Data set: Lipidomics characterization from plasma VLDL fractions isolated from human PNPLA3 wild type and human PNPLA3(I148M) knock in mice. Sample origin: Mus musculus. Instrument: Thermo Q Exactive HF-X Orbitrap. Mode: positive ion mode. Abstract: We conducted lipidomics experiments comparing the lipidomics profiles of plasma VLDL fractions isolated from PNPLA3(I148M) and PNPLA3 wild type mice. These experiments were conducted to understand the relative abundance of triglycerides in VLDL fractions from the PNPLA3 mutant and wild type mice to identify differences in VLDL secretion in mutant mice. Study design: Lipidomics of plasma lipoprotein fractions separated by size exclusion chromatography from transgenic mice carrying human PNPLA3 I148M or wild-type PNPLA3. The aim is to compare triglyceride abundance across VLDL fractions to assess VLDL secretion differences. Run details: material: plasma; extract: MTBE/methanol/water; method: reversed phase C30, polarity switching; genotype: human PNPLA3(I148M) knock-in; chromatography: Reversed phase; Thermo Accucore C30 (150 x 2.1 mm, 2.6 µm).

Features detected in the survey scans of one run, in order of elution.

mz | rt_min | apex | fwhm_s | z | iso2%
487.3520 | 3.25 | 2.3e5 | 6 | - | -
720.5261 | 3.34 | 1.0e5 | 10 | - | -
268.2998 | 3.38 | 4.7e5 | 8 | 1 | -
551.3814 | 3.38 | 4.3e5 | 10 | 1 | -
469.3137 | 3.38 | 2.8e5 | 12 | - | -
652.4186 | 3.38 | 2.6e5 | 9 | 1 | -
676.5003 | 3.39 | 2.0e5 | 7 | 1 | -
448.3375 | 3.39 | 1.2e5 | 34 | - | -
242.2478 | 3.41 | 1.2e5 | 8 | - | -
632.4735 | 3.44 | 4.1e5 | 8 | 1 | -
297.2400 | 3.48 | 1.9e5 | 11 | - | -
425.2873 | 3.57 | 2.8e5 | 15 | 1 | -
420.3321 | 3.59 | 2.9e5 | 14 | 1 | -
439.3414 | 3.65 | 2.9e5 | 8 | 1 | -
461.3237 | 3.65 | 1.6e5 | 9 | - | -
637.3057 | 3.67 | 3.1e5 | 12 | 1 | -
352.2845 | 3.67 | 1.2e5 | 8 | - | -
697.3637 | 3.67 | 1.0e5 | 10 | - | -
417.2975 | 3.69 | 4.8e5 | 8 | 1 | -
440.3725 | 3.69 | 1.2e5 | 7 | - | -
339.2522 | 3.69 | 1.1e5 | 12 | - | -
395.3154 | 3.70 | 1.3e5 | 8 | - | -
371.1012 | 4.21 | 1.4e5 | 23 | - | -
300.2896 | 4.21 | 1.0e5 | 9 | - | -
554.1762 | 4.22 | 2.1e5 | 21 | - | -
407.2555 | 4.22 | 1.6e5 | 11 | - | -
447.2483 | 4.24 | 1.5e5 | 10 | - | -
425.2665 | 4.24 | 1.2e5 | 10 | - | -
299.2581 | 4.24 | 1.2e5 | 16 | - | -
368.4250 | 4.30 | 2.1e5 | 37 | - | -
555.1768 | 4.34 | 1.1e5 | 23 | - | -
314.3416 | 4.48 | 2.7e5 | 9 | 1 | -
374.3628 | 4.61 | 1.0e5 | 11 | - | -
673.5293 | 4.64 | 1.9e5 | 197 | - | -
487.4836 | 4.66 | 1.1e5 | 10 | - | -
629.5032 | 4.67 | 2.2e5 | 205 | - | -
650.4393 | 4.76 | 2.0e5 | 19 | 1 | -
270.3154 | 4.76 | 2.0e5 | 8 | - | -
524.3708 | 4.94 | 1.2e5 | 12 | - | -
325.2711 | 5.01 | 3.0e5 | 10 | - | -
383.4441 | 5.38 | 4.6e5 | 90 | 1 | -
474.3905 | 5.64 | 3.5e5 | 13 | 1 | -
431.3844 | 5.64 | 3.4e5 | 14 | 1 | -
209.1537 | 5.64 | 2.9e5 | 14 | - | -
430.3641 | 5.64 | 2.9e5 | 14 | 1 | -
386.3264 | 5.64 | 1.1e5 | 13 | - | -
424.2823 | 5.64 | 1.0e5 | 12 | - | -
208.1696 | 5.65 | 1.2e5 | 21 | - | -
201.0083 | 5.77 | 1.2e5 | 29 | - | -
554.4629 | 5.89 | 1.0e5 | 11 | - | -
564.4473 | 5.95 | 1.1e5 | 7 | - | -
510.4369 | 6.02 | 1.3e5 | 10 | - | -
520.4214 | 6.05 | 1.5e5 | 6 | - | -
628.1951 | 6.10 | 2.9e5 | 17 | 1 | 40
466.4105 | 6.10 | 1.2e5 | 12 | - | -
339.2868 | 6.11 | 4.4e5 | 9 | 1 | -
317.3050 | 6.13 | 1.3e5 | 8 | - | -
476.3948 | 6.14 | 1.3e5 | 6 | - | -
422.3839 | 6.21 | 1.1e5 | 10 | - | -
488.3947 | 6.44 | 1.1e5 | 13 | - | -
339.1390 | 6.50 | 1.0e5 | 81 | - | -
732.5472 | 6.51 | 2.7e5 | 268 | - | -
834.6154 | 6.53 | 1.4e5 | 59 | - | -
223.0699 | 6.54 | 1.7e5 | 9 | - | -
368.4250 | 6.56 | 1.2e5 | 27 | - | -
407.3340 | 6.60 | 1.4e5 | 138 | - | -
398.3626 | 6.63 | 1.0e5 | 41 | - | -
717.6126 | 6.64 | 1.9e5 | 88 | - | -
487.3608 | 6.64 | 1.3e5 | 77 | - | -
318.3002 | 6.64 | 1.3e5 | 83 | - | -
760.5783 | 6.66 | 2.2e5 | 58 | - | -
368.3159 | 6.66 | 1.1e5 | 44 | - | -
450.3789 | 6.66 | 1.0e5 | 50 | - | -
453.3980 | 6.67 | 1.9e5 | 83 | - | -
211.1692 | 6.67 | 1.1e5 | 88 | - | -
384.3471 | 6.69 | 3.1e5 | 119 | - | -
455.3773 | 6.69 | 1.3e5 | 64 | - | -
228.1456 | 6.69 | 9.7e4 | 131 | - | -
557.4456 | 6.70 | 2.1e5 | 261 | - | -
678.4708 | 6.70 | 1.3e5 | 15 | - | -
496.3851 | 6.70 | 1.2e5 | 190 | - | -
716.5519 | 6.72 | 3.1e5 | 203 | - | -
378.3208 | 6.72 | 1.0e5 | 6 | - | -
266.1475 | 6.72 | 9.6e4 | 27 | - | -
541.4508 | 6.73 | 2.6e5 | 200 | - | -
645.4983 | 6.73 | 1.8e5 | 59 | - | -
733.5503 | 6.73 | 1.2e5 | 57 | - | -
601.4719 | 6.75 | 2.0e5 | 260 | - | -
688.5210 | 6.76 | 3.7e5 | 277 | - | -
703.5405 | 6.78 | 2.6e5 | 65 | - | -
513.4195 | 6.78 | 2.1e5 | 115 | - | -
464.3950 | 6.78 | 1.1e5 | 16 | - | -
436.3417 | 6.81 | 2.4e5 | 22 | 1 | -
279.1580 | 6.81 | 1.6e5 | 51 | - | -
820.5993 | 6.81 | 1.2e5 | 43 | - | -
454.2927 | 6.82 | 3.8e5 | 12 | 1 | -
479.3483 | 6.83 | 2.1e5 | 12 | - | -
429.2401 | 6.83 | 1.8e5 | 19 | - | -
803.5441 | 6.83 | 1.6e5 | 7 | - | -
421.3519 | 6.83 | 1.1e5 | 35 | - | -
435.3222 | 6.83 | 1.0e5 | 7 | - | -
572.4640 | 6.85 | 1.2e5 | 55 | - | -
470.3509 | 6.85 | 1.1e5 | 64 | - | -
339.3733 | 6.85 | 1.1e5 | 77 | - | -
529.3254 | 6.85 | 1.0e5 | 35 | - | -
760.6668 | 6.86 | 2.6e5 | 45 | - | -
747.5662 | 6.86 | 1.9e5 | 54 | - | -
776.5735 | 6.86 | 1.6e5 | 63 | 1 | -
717.5559 | 6.86 | 1.6e5 | 71 | - | -
689.5245 | 6.86 | 1.5e5 | 54 | - | -
220.9346 | 6.89 | 9.9e4 | 24 | - | -
378.3210 | 6.91 | 1.0e5 | 10 | - | -
475.3936 | 6.91 | 9.7e4 | 94 | - | -
527.4351 | 6.92 | 4.2e5 | 237 | - | -
291.2535 | 6.92 | 1.2e5 | 199 | - | -
388.3420 | 6.95 | 4.6e5 | 6 | 1 | -
319.2842 | 6.95 | 1.7e5 | 376 | - | -
416.3736 | 6.95 | 1.0e5 | 5 | - | -
459.3794 | 6.95 | 9.7e4 | 5 | - | -
434.3244 | 6.95 | 9.6e4 | 4 | - | -
585.4771 | 6.97 | 2.6e5 | 76 | - | -
310.3102 | 6.97 | 1.0e5 | 26 | - | -
790.5892 | 6.98 | 2.5e5 | 230 | 1 | -
448.3376 | 6.98 | 1.3e5 | 33 | - | -
392.3368 | 6.98 | 1.0e5 | 74 | - | -
293.1722 | 7.00 | 1.1e5 | 64 | - | -
457.3502 | 7.00 | 1.0e5 | 12 | - | -
616.4904 | 7.00 | 9.9e4 | 63 | - | -
672.5258 | 7.01 | 4.4e5 | 196 | - | -
328.2845 | 7.01 | 1.2e5 | 71 | - | -
221.1536 | 7.01 | 1.0e5 | 4 | - | -
497.4243 | 7.03 | 2.6e5 | 191 | - | -
469.3931 | 7.03 | 2.3e5 | 62 | - | -
409.3718 | 7.03 | 1.3e5 | 71 | - | -
528.4378 | 7.03 | 1.0e5 | 50 | - | -
746.5627 | 7.04 | 4.5e5 | 237 | - | -
804.6050 | 7.04 | 1.5e5 | 49 | - | -
761.5821 | 7.04 | 1.3e5 | 54 | - | -
386.3264 | 7.04 | 1.1e5 | 59 | - | -
406.3528 | 7.04 | 1.0e5 | 70 | - | -
224.8713 | 7.06 | 9.9e4 | 23 | - | -
320.0358 | 7.10 | 1.1e5 | 41 | - | -
279.1064 | 7.10 | 1.0e5 | 73 | - | -
396.3473 | 7.13 | 1.2e5 | 4 | - | -
440.3851 | 7.13 | 9.7e4 | 34 | - | -
408.3320 | 7.14 | 1.4e5 | 357 | - | -
421.3521 | 7.14 | 1.1e5 | 64 | - | -
222.1348 | 7.14 | 1.1e5 | 103 | - | -
258.1561 | 7.14 | 9.8e4 | 34 | - | -
484.4114 | 7.14 | 9.8e4 | 14 | - | -
420.3682 | 7.16 | 1.8e5 | 92 | - | -
786.6853 | 7.16 | 1.1e5 | 47 | - | -
739.5737 | 7.17 | 4.3e5 | 45 | 1 | -
292.0144 | 7.17 | 1.1e5 | 12 | - | -
226.0991 | 7.17 | 1.0e5 | 34 | - | -
378.3578 | 7.17 | 9.6e4 | 101 | - | -
381.3404 | 7.19 | 1.3e5 | 123 | - | -
364.3054 | 7.22 | 1.1e5 | 357 | - | -
339.1388 | 7.22 | 1.0e5 | 13 | - | -
345.0472 | 7.22 | 9.6e4 | 95 | - | -
452.3581 | 7.23 | 1.4e5 | 144 | - | -
392.3734 | 7.25 | 1.1e5 | 9 | - | -
336.3256 | 7.26 | 2.0e5 | 185 | - | -
759.6730 | 7.28 | 1.9e5 | 46 | - | -
524.4180 | 7.28 | 1.0e5 | 11 | - | -
378.3208 | 7.28 | 9.7e4 | 5 | - | -
746.6774 | 7.29 | 5.0e5 | 45 | - | -
666.6016 | 7.29 | 1.8e5 | 29 | - | -
770.7177 | 7.29 | 1.3e5 | 34 | - | -
211.0926 | 7.29 | 1.1e5 | 63 | - | -
762.6929 | 7.29 | 1.1e5 | 10 | - | -
719.6498 | 7.31 | 4.3e5 | 44 | - | -
701.5474 | 7.31 | 1.3e5 | 7 | - | -
540.4108 | 7.32 | 1.0e5 | 24 | - | -
683.6091 | 7.35 | 4.1e5 | 44 | 1 | -
406.3291 | 7.35 | 3.9e5 | 132 | - | -
875.7563 | 7.35 | 1.5e5 | 39 | - | -
785.6879 | 7.35 | 1.1e5 | 16 | - | -
679.6353 | 7.36 | 3.5e5 | 39 | 1 | -
747.6829 | 7.36 | 2.8e5 | 46 | - | -
720.6529 | 7.36 | 1.3e5 | 29 | - | -
353.3027 | 7.36 | 1.2e5 | 6 | - | -
707.1691 | 7.38 | 9.8e4 | 5 | - | -
665.5971 | 7.39 | 3.7e5 | 44 | - | -
725.6877 | 7.39 | 2.5e5 | 43 | - | -
256.2270 | 7.39 | 1.1e5 | 125 | - | -
283.2129 | 7.39 | 1.1e5 | 60 | - | -
386.3264 | 7.39 | 1.0e5 | 45 | - | -
210.1603 | 7.39 | 1.0e5 | 250 | - | -
327.3005 | 7.39 | 9.7e4 | 46 | - | -
432.2383 | 7.39 | 9.6e4 | 27 | - | -
702.2139 | 7.41 | 4.7e5 | 8 | 1 | 54
769.7145 | 7.41 | 1.6e5 | 37 | - | -
719.6089 | 7.41 | 1.4e5 | 8 | - | -
740.7007 | 7.42 | 1.2e5 | 35 | - | -
706.6419 | 7.42 | 1.2e5 | 27 | - | -
726.6912 | 7.46 | 1.3e5 | 35 | - | -
321.2036 | 7.46 | 9.9e4 | 16 | - | -
455.2963 | 7.47 | 1.1e5 | 59 | - | -
215.1754 | 7.48 | 1.1e5 | 59 | - | -
353.1548 | 7.51 | 1.0e5 | 29 | - | -
457.3501 | 7.53 | 1.0e5 | 38 | - | -
760.6961 | 7.54 | 1.7e5 | 43 | - | -
786.6863 | 7.57 | 1.0e5 | 35 | - | -
339.1389 | 7.57 | 1.0e5 | 31 | - | -
720.6529 | 7.59 | 1.2e5 | 32 | - | -
701.5476 | 7.59 | 1.1e5 | 14 | - | -
761.6936 | 7.60 | 2.0e5 | 61 | - | -
478.4105 | 7.60 | 1.5e5 | 59 | - | -
228.1456 | 7.65 | 9.7e4 | 14 | - | -
470.4206 | 7.66 | 2.3e5 | 20 | 1 | -
716.6305 | 7.66 | 1.9e5 | 80 | - | -
270.2426 | 7.68 | 1.8e5 | 91 | - | -
378.3210 | 7.68 | 1.0e5 | 7 | - | -
224.8705 | 7.68 | 9.9e4 | 20 | - | -
215.2199 | 7.68 | 9.7e4 | 9 | - | -
787.6681 | 7.69 | 1.0e5 | 14 | - | -
492.4027 | 7.71 | 2.1e5 | 14 | - | -
266.1728 | 7.71 | 1.7e5 | 119 | - | -
355.9342 | 7.72 | 1.1e5 | 43 | - | -
260.1353 | 7.77 | 1.0e5 | 110 | - | -
229.1046 | 7.80 | 1.0e5 | 29 | - | -
309.1305 | 7.81 | 1.0e5 | 97 | - | -
719.6082 | 7.81 | 1.0e5 | 15 | - | -
368.4250 | 7.87 | 1.0e5 | 29 | - | -
419.3153 | 7.88 | 1.5e5 | 87 | - | -
437.3608 | 7.90 | 1.9e5 | 159 | - | -
293.2697 | 7.99 | 1.0e5 | 6 | - | -
423.3450 | 8.00 | 2.0e5 | 155 | - | -
339.2139 | 8.00 | 1.0e5 | 59 | - | -
218.2115 | 8.13 | 1.2e5 | 124 | - | -
267.1930 | 8.16 | 1.0e5 | 38 | - | -
441.2978 | 8.19 | 1.8e5 | 73 | - | -
346.0558 | 8.19 | 1.0e5 | 17 | - | -
302.2336 | 8.19 | 9.7e4 | 28 | - | -
265.1773 | 8.19 | 9.7e4 | 26 | - | -
487.3608 | 8.21 | 1.1e5 | 77 | - | -
409.3716 | 8.24 | 9.7e4 | 7 | - | -
360.3235 | 8.25 | 5.0e5 | 104 | - | -
438.5038 | 8.25 | 9.9e4 | 5 | - | -
312.3259 | 8.27 | 3.6e5 | 6 | - | -
313.1619 | 8.31 | 1.0e5 | 150 | - | -
697.6582 | 8.34 | 1.1e5 | 32 | - | -
229.1047 | 8.39 | 1.1e5 | 122 | - | -
393.2974 | 8.39 | 1.0e5 | 68 | - | -
786.6861 | 8.39 | 9.8e4 | 23 | - | -
751.6334 | 8.40 | 3.1e5 | 25 | 1 | -
517.2566 | 8.40 | 1.2e5 | 278 | - | -
223.0699 | 8.41 | 2.5e5 | 13 | - | -
731.6614 | 8.43 | 1.8e5 | 48 | - | -
709.6819 | 8.47 | 1.6e5 | 40 | 1 | -
219.0859 | 8.47 | 9.8e4 | 19 | - | -
834.6152 | 8.52 | 1.1e5 | 101 | - | -
355.3682 | 8.58 | 9.9e4 | 41 | - | -
776.2331 | 8.59 | 3.3e5 | 7 | 1 | 64
697.6577 | 8.62 | 1.1e5 | 32 | - | -
345.0472 | 8.62 | 9.8e4 | 98 | - | -
361.3270 | 8.65 | 1.2e5 | 57 | - | -
404.3313 | 8.70 | 1.2e5 | 162 | - | -
327.2017 | 8.83 | 1.0e5 | 35 | - | -
204.1240 | 8.93 | 1.1e5 | 101 | - | -
295.2128 | 9.34 | 1.0e5 | 75 | - | -
626.2158 | 9.42 | 1.0e5 | 7 | - | -
288.9219 | 9.49 | 2.2e5 | 251 | - | -
294.9389 | 9.49 | 1.2e5 | 168 | - | -
328.2845 | 9.49 | 9.8e4 | 111 | - | -
512.5040 | 9.54 | 1.9e5 | 51 | 1 | -
447.3451 | 9.54 | 1.6e5 | 61 | - | -
227.1005 | 9.54 | 1.1e5 | 142 | - | -
626.2163 | 9.61 | 1.2e5 | 8 | - | -
283.2243 | 9.63 | 1.9e5 | 405 | - | -
340.3575 | 9.64 | 1.9e5 | 6 | - | -
786.6323 | 9.68 | 2.4e5 | 7 | 1 | -
432.2383 | 9.76 | 9.7e4 | 123 | - | -
850.2519 | 9.85 | 2.6e5 | 7 | 1 | 59
395.3503 | 9.86 | 4.0e5 | 96 | - | -
769.6090 | 9.91 | 1.1e5 | 4 | - | -
429.3188 | 9.94 | 1.0e5 | 83 | - | -
237.1343 | 9.95 | 1.5e5 | 319 | - | -
287.1827 | 9.95 | 9.6e4 | 134 | - | -
218.2115 | 9.99 | 9.9e4 | 16 | - | -
356.9093 | 10.01 | 1.6e5 | 167 | - | -
546.4886 | 10.01 | 9.8e4 | 42 | - | -
786.6323 | 10.14 | 2.5e5 | 10 | 1 | -
307.2489 | 10.17 | 1.1e5 | 119 | - | -
226.0121 | 10.19 | 1.1e5 | 27 | - | -
528.4991 | 10.20 | 1.0e5 | 50 | - | -
546.4886 | 10.22 | 9.8e4 | 26 | - | -
745.6573 | 10.23 | 4.0e5 | 49 | 1 | -
639.5826 | 10.24 | 1.8e5 | 31 | - | -
674.6201 | 10.26 | 4.1e5 | 38 | - | -
660.6090 | 10.29 | 2.2e5 | 39 | - | -
235.1915 | 10.29 | 9.7e4 | 208 | - | -
675.6236 | 10.36 | 2.1e5 | 39 | - | -
681.5824 | 10.36 | 1.7e5 | 35 | - | -
806.5546 | 10.36 | 1.5e5 | 41 | - | -
476.3068 | 10.36 | 1.2e5 | 217 | - | -
640.5864 | 10.36 | 1.1e5 | 18 | - | -
689.5247 | 10.36 | 9.8e4 | 25 | - | -
266.1385 | 10.39 | 1.0e5 | 182 | - | -
230.1752 | 10.44 | 1.0e5 | 18 | - | -
269.2102 | 10.45 | 9.7e4 | 22 | - | -
480.5507 | 10.47 | 1.1e5 | 5 | - | -
381.3405 | 10.47 | 1.0e5 | 22 | - | -
294.2277 | 10.48 | 1.0e5 | 220 | - | -
226.0992 | 10.50 | 1.1e5 | 245 | - | -
202.1437 | 10.51 | 1.8e5 | 341 | - | -
405.1255 | 10.51 | 1.3e5 | 220 | - | -
204.1240 | 10.53 | 1.0e5 | 36 | - | -
800.5924 | 10.55 | 9.9e4 | 6 | - | -
701.5608 | 10.60 | 3.0e5 | 11 | 1 | -
531.4082 | 10.60 | 2.3e5 | 8 | 1 | -
553.3902 | 10.60 | 1.3e5 | 11 | - | -
804.5557 | 10.61 | 1.4e5 | 18 | 1 | -
240.1898 | 10.61 | 9.8e4 | 17 | - | -
211.0927 | 10.63 | 1.0e5 | 58 | - | -
455.3774 | 10.66 | 1.3e5 | 254 | - | -
249.1463 | 10.66 | 1.1e5 | 104 | - | -
335.2192 | 10.67 | 9.6e4 | 5 | - | -
494.4765 | 10.69 | 2.5e5 | 184 | - | -
705.5911 | 10.73 | 3.8e5 | 36 | - | -
706.5944 | 10.81 | 1.9e5 | 34 | - | -
663.6405 | 10.82 | 1.6e5 | 43 | - | -
874.5581 | 10.83 | 1.4e5 | 10 | - | -
204.1343 | 10.83 | 1.1e5 | 44 | - | -
266.1475 | 10.92 | 1.2e5 | 311 | - | -
242.1611 | 10.92 | 9.6e4 | 62 | - | -
226.0121 | 10.95 | 1.2e5 | 17 | - | -
216.1595 | 10.95 | 1.0e5 | 19 | - | -
381.3404 | 10.95 | 1.0e5 | 27 | - | -
830.5701 | 10.97 | 1.9e5 | 13 | 1 | -
265.1658 | 10.97 | 1.4e5 | 220 | - | -
536.1657 | 11.00 | 1.2e5 | 11 | - | -
780.5548 | 11.01 | 1.6e5 | 12 | 1 | -
800.5930 | 11.01 | 1.0e5 | 7 | - | -
225.1962 | 11.01 | 9.7e4 | 11 | - | -
255.1062 | 11.04 | 4.5e5 | 234 | - | -
219.0858 | 11.06 | 1.0e5 | 67 | - | -
730.5380 | 11.06 | 1.0e5 | 11 | - | -
924.2706 | 11.09 | 1.8e5 | 7 | - | -
266.1966 | 11.09 | 1.2e5 | 174 | - | -
700.2347 | 11.09 | 1.1e5 | 6 | - | -
265.0907 | 11.09 | 1.1e5 | 250 | - | -
925.2720 | 11.10 | 1.8e5 | 7 | 1 | -
293.1722 | 11.12 | 1.1e5 | 284 | - | -
241.0697 | 11.13 | 1.1e5 | 232 | - | -
671.6091 | 11.16 | 1.1e5 | 25 | - | -
221.1012 | 11.23 | 1.1e5 | 14 | - | -
309.2278 | 11.26 | 1.3e5 | 189 | - | -
689.5597 | 11.29 | 1.5e5 | 8 | - | -
219.1449 | 11.31 | 2.1e5 | 314 | - | -
211.1441 | 11.32 | 1.0e5 | 10 | - | -
487.3609 | 11.34 | 1.1e5 | 96 | - | -
807.5732 | 11.41 | 2.7e5 | 12 | 1 | -
321.2036 | 11.42 | 1.0e5 | 56 | - | -
229.1047 | 11.44 | 1.1e5 | 112 | - | -
309.2034 | 11.45 | 1.4e5 | 337 | - | -
276.1068 | 11.47 | 1.9e5 | 234 | - | -
429.3188 | 11.51 | 1.1e5 | 99 | - | -
780.5543 | 11.53 | 3.4e5 | 11 | 1 | -
254.1692 | 11.54 | 1.0e5 | 10 | - | -
540.5357 | 11.57 | 1.7e5 | 36 | - | -
268.1021 | 11.57 | 1.1e5 | 89 | - | -
343.2243 | 11.57 | 1.0e5 | 62 | - | -
287.1826 | 11.57 | 9.9e4 | 32 | - | -
254.1609 | 11.65 | 1.4e5 | 327 | - | -
293.2698 | 11.65 | 1.2e5 | 177 | - | -
297.2034 | 11.66 | 1.7e5 | 125 | - | -
223.0700 | 11.66 | 1.1e5 | 77 | - | -
245.1720 | 11.68 | 1.7e5 | 207 | - | -
207.0852 | 11.68 | 1.5e5 | 215 | - | -
309.1672 | 11.68 | 1.1e5 | 282 | - | -
746.6617 | 11.68 | 1.0e5 | 11 | - | -
338.2174 | 11.69 | 1.2e5 | 291 | - | -
291.2536 | 11.69 | 1.0e5 | 127 | - | -
287.1466 | 11.72 | 1.2e5 | 290 | - | -
508.5822 | 11.81 | 1.1e5 | 10 | - | -
270.1559 | 11.82 | 1.2e5 | 217 | - | -
457.2773 | 11.84 | 1.7e5 | 135 | - | -
350.2981 | 11.84 | 1.7e5 | 185 | - | -
228.1456 | 11.84 | 1.2e5 | 258 | - | -
305.1572 | 11.84 | 9.7e4 | 27 | - | -
323.1825 | 11.88 | 1.3e5 | 277 | - | -
295.2128 | 11.88 | 1.0e5 | 52 | - | -
717.6139 | 11.91 | 1.3e5 | 171 | - | -
242.1611 | 11.91 | 1.1e5 | 47 | - | -
222.1348 | 11.91 | 1.1e5 | 267 | - | -
353.1932 | 11.91 | 1.0e5 | 64 | - | -
744.5539 | 11.94 | 1.9e5 | 10 | - | -
333.2397 | 11.94 | 1.2e5 | 243 | - | -
239.0800 | 11.94 | 1.0e5 | 13 | - | -
757.5573 | 11.96 | 1.9e5 | 15 | - | -
283.2129 | 11.96 | 1.3e5 | 137 | - | -
335.2553 | 11.96 | 1.1e5 | 41 | - | -
249.1708 | 11.97 | 1.4e5 | 105 | - | -
210.1603 | 11.97 | 1.3e5 | 253 | - | -
231.1350 | 11.97 | 1.3e5 | 153 | - | -
356.2853 | 11.97 | 1.1e5 | 90 | - | -
466.3753 | 11.97 | 1.0e5 | 15 | - | -
240.1706 | 11.97 | 1.0e5 | 128 | - | -
